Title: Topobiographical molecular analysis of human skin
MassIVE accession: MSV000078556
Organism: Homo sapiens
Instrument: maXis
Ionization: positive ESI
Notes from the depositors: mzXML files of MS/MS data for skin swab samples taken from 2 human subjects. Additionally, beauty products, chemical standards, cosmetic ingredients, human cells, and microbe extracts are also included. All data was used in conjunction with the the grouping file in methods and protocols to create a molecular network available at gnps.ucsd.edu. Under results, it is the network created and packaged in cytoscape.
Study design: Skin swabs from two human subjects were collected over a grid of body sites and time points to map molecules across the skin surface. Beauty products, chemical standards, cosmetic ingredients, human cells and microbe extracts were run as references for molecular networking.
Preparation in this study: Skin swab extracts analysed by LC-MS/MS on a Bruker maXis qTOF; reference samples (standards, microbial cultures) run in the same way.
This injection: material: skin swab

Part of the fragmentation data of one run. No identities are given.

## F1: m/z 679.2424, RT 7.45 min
TALL, >50%: 365.133 | MEDIUM, 15-50%: 337.103, 366.140 | SHORT, <15%: 110.028, 111.080, 136.921, 231.213, 328.166, 338.106, 339.103, 472.325, 513.424, 675.486, 677.388

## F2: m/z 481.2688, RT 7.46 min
TALL, >50%: 481.275 | MEDIUM, 15-50%: 466.388 | SHORT, <15%: 91.055, 121.059, 121.101, 141.110, 205.200, 242.153, 382.701, 405.833, 441.284, 478.798, 479.358, 479.403

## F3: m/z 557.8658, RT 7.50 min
TALL, >50%: 309.277, 555.395, 555.899 | MEDIUM, 15-50%: 310.280, 546.886, 549.360 | SHORT, <15%: 175.136, 177.108, 227.164, 547.388, 547.883, 549.860, 550.366, 554.414

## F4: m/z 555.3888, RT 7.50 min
TALL, >50%: 309.277, 555.394 | MEDIUM, 15-50%: 310.278, 546.883, 547.380, 549.358 | SHORT, <15%: 95.085, 155.096, 241.138, 311.292, 497.240, 518.345, 547.888, 553.359

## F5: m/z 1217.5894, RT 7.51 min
TALL, >50%: 1217.605 | SHORT, <15%: 105.072, 111.038, 123.087, 161.136, 169.101, 172.092, 177.089, 184.075, 626.806, 746.888, 841.427, 1213.675, 1214.636

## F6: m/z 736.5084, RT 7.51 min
TALL, >50%: 574.466 | MEDIUM, 15-50%: 556.457, 557.461, 575.469, 576.469 | SHORT, <15%: 125.062, 142.082, 154.086, 172.100, 190.101, 293.155, 337.102, 423.312, 736.508

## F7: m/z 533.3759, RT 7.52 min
TALL, >50%: 309.278, 533.383 | MEDIUM, 15-50%: 310.283, 524.867, 525.369, 525.866, 527.346 | SHORT, <15%: 141.114, 239.144, 313.270, 526.379, 527.850, 531.320, 531.360

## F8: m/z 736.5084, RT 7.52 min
TALL, >50%: 574.466 | MEDIUM, 15-50%: 556.454, 575.472 | SHORT, <15%: 107.086, 109.063, 111.078, 133.082, 137.058, 225.087, 337.101, 420.176, 557.454, 558.485, 576.479

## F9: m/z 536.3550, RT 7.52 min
TALL, >50%: 309.277, 536.361 | MEDIUM, 15-50%: 310.278, 311.282, 524.872, 525.370, 525.873, 527.348, 527.842, 528.348, 533.381, 533.885, 534.387 | SHORT, <15%: 533.298

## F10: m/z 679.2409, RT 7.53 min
TALL, >50%: 337.105, 365.133 | MEDIUM, 15-50%: 366.141 | SHORT, <15%: 135.113, 199.126, 299.163, 335.129, 338.107, 367.141, 378.199, 527.735, 539.861, 645.495, 671.843

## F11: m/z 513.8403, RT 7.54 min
TALL, >50%: 309.278, 505.334, 511.368, 513.848 | MEDIUM, 15-50%: 310.280, 502.857, 503.360, 503.863, 505.833, 511.869 | SHORT, <15%: 133.090, 177.088, 330.212, 507.343

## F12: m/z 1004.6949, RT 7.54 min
TALL, >50%: 309.278, 1004.708 | SHORT, <15%: 98.062, 165.071, 222.140, 225.155, 271.210, 299.256, 310.280, 531.328, 630.855, 727.402, 987.686, 1002.691
